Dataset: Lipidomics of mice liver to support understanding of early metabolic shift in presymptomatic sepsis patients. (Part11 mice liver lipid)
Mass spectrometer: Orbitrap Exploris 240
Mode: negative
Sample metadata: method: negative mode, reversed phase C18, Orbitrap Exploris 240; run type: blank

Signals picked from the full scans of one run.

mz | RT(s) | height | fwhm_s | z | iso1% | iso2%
1327.171 | 836 | 6.6e4 | 3 | - | - | -
1338.196 | 836 | 6.5e4 | 4 | 1 | 104 | 73
1336.198 | 836 | 4.3e4 | 3 | 1 | 110 | -
730.820 | 836 | 3.1e4 | 11 | - | - | -
212.929 | 836 | 3.1e4 | 45 | - | - | -
459.883 | 836 | 2.7e4 | 16 | - | - | -
635.360 | 836 | 2.7e4 | 15 | - | - | -
227.494 | 836 | 2.6e4 | 28 | - | - | -
1116.215 | 837 | 4.5e4 | 6 | 1 | 93 | -
656.885 | 837 | 3.1e4 | 20 | - | - | -
796.800 | 838 | 3.0e4 | 18 | - | - | -
686.833 | 838 | 2.8e4 | 12 | - | - | -
524.850 | 838 | 3.1e4 | 4 | - | - | -
722.794 | 838 | 2.7e4 | 10 | - | - | -
1184.269 | 839 | 5.8e4 | 3 | 1 | 104 | -
714.778 | 840 | 2.9e4 | 17 | - | - | -
366.874 | 840 | 2.9e4 | 13 | - | - | -
834.772 | 840 | 2.6e4 | 16 | - | - | -
526.852 | 842 | 3.0e4 | 6 | - | - | -
577.871 | 842 | 2.6e4 | 12 | - | - | -
705.577 | 842 | 3.8e4 | 5 | 1 | 68 | -
1056.249 | 842 | 3.5e4 | 3 | - | - | -
751.567 | 842 | 3.1e4 | 5 | - | - | -
652.799 | 842 | 2.7e4 | 16 | - | - | -
426.909 | 842 | 2.6e4 | 21 | - | - | -
650.567 | 843 | 7.2e4 | 4 | 1 | 34 | -
654.579 | 843 | 6.9e4 | 6 | 1 | 51 | -
627.559 | 843 | 5.4e4 | 7 | - | - | -
744.140 | 843 | 3.1e4 | 4 | - | - | -
520.849 | 843 | 2.9e4 | 5 | - | - | -
729.827 | 843 | 2.7e4 | 24 | - | - | -
249.905 | 845 | 2.7e4 | 19 | - | - | -
219.950 | 846 | 2.6e4 | 13 | - | - | -
618.845 | 846 | 2.6e4 | 18 | - | - | -
449.312 | 846 | 2.6e4 | 3 | - | - | -
296.951 | 848 | 2.6e4 | 20 | - | - | -
598.517 | 851 | 3.7e4 | 13 | - | - | -
692.784 | 851 | 3.0e4 | 5 | - | - | -
735.844 | 851 | 2.6e4 | 5 | - | - | -
1404.182 | 852 | 6.9e4 | 3 | - | - | -
1400.189 | 852 | 4.0e4 | 3 | 1 | 123 | -
305.936 | 852 | 2.7e4 | 20 | - | - | -
1338.314 | 853 | 7.8e4 | 3 | 1 | 88 | -
1312.300 | 853 | 7.4e4 | 3 | - | - | -
1311.297 | 853 | 5.5e4 | 3 | - | - | -
1335.309 | 853 | 3.8e4 | 4 | - | - | -
524.850 | 853 | 3.4e4 | 16 | - | - | -
1411.216 | 853 | 3.0e4 | 3 | 1 | 137 | -
1389.314 | 853 | 5.6e4 | 3 | 1 | 129 | -
297.869 | 853 | 3.4e4 | 13 | - | - | -
458.865 | 853 | 3.1e4 | 18 | - | - | -
626.793 | 854 | 3.0e4 | 35 | - | - | -
512.166 | 854 | 3.0e4 | 28 | - | - | -
288.858 | 854 | 2.7e4 | 9 | - | - | -
456.863 | 854 | 2.7e4 | 22 | - | - | -
768.785 | 854 | 2.6e4 | 17 | - | - | -
848.813 | 855 | 4.6e4 | 9 | - | - | -
239.949 | 855 | 4.1e4 | 11 | - | - | -
581.526 | 855 | 4.1e4 | 58 | - | - | -
677.512 | 855 | 3.5e4 | 3 | - | - | -
802.818 | 855 | 3.1e4 | 43 | - | - | -
763.577 | 855 | 2.9e4 | 24 | - | - | -
844.801 | 855 | 2.9e4 | 26 | - | - | -
271.921 | 855 | 2.8e4 | 11 | - | - | -
300.003 | 855 | 2.7e4 | 11 | - | - | -
252.927 | 855 | 2.7e4 | 4 | - | - | -
465.247 | 855 | 2.6e4 | 26 | - | - | -
712.838 | 855 | 8.5e4 | 141 | - | - | -
801.513 | 855 | 8.2e4 | 3 | - | - | -
807.487 | 855 | 7.0e4 | 3 | - | - | -
770.798 | 855 | 4.9e4 | 29 | - | - | -
588.828 | 855 | 4.3e4 | 30 | - | - | -
682.817 | 855 | 3.3e4 | 20 | - | - | -
700.797 | 855 | 3.2e4 | 24 | - | - | -
677.545 | 855 | 3.2e4 | 11 | - | - | -
272.959 | 855 | 3.1e4 | 39 | - | - | -
455.863 | 855 | 3.0e4 | 5 | - | - | -
686.832 | 855 | 3.0e4 | 5 | - | - | -
344.135 | 855 | 2.6e4 | 8 | - | - | -
622.857 | 855 | 2.6e4 | 19 | - | - | -
779.379 | 856 | 3.6e4 | 5 | - | - | -
737.594 | 856 | 3.5e4 | 12 | - | - | -
426.848 | 856 | 3.5e4 | 64 | - | - | -
873.611 | 856 | 3.2e4 | 4 | - | - | -
482.869 | 856 | 3.2e4 | 45 | - | - | -
860.778 | 856 | 2.9e4 | 44 | - | - | -
422.230 | 856 | 2.8e4 | 7 | - | - | -
367.243 | 856 | 2.7e4 | 3 | - | - | -
854.829 | 856 | 2.7e4 | 17 | - | - | -
449.312 | 856 | 2.6e4 | 11 | - | - | -
854.763 | 857 | 3.3e4 | 38 | - | - | -
309.174 | 857 | 2.8e4 | 33 | - | - | -
616.225 | 857 | 2.7e4 | 5 | - | - | -
720.787 | 857 | 2.7e4 | 11 | - | - | -
806.626 | 857 | 2.7e4 | 7 | - | - | -
1258.292 | 858 | 4.6e4 | 3 | 1 | 82 | -
743.604 | 858 | 3.6e4 | 3 | - | - | -
515.897 | 858 | 2.9e4 | 19 | - | - | -
628.873 | 859 | 4.7e4 | 25 | - | - | -
696.792 | 859 | 3.2e4 | 19 | - | - | -
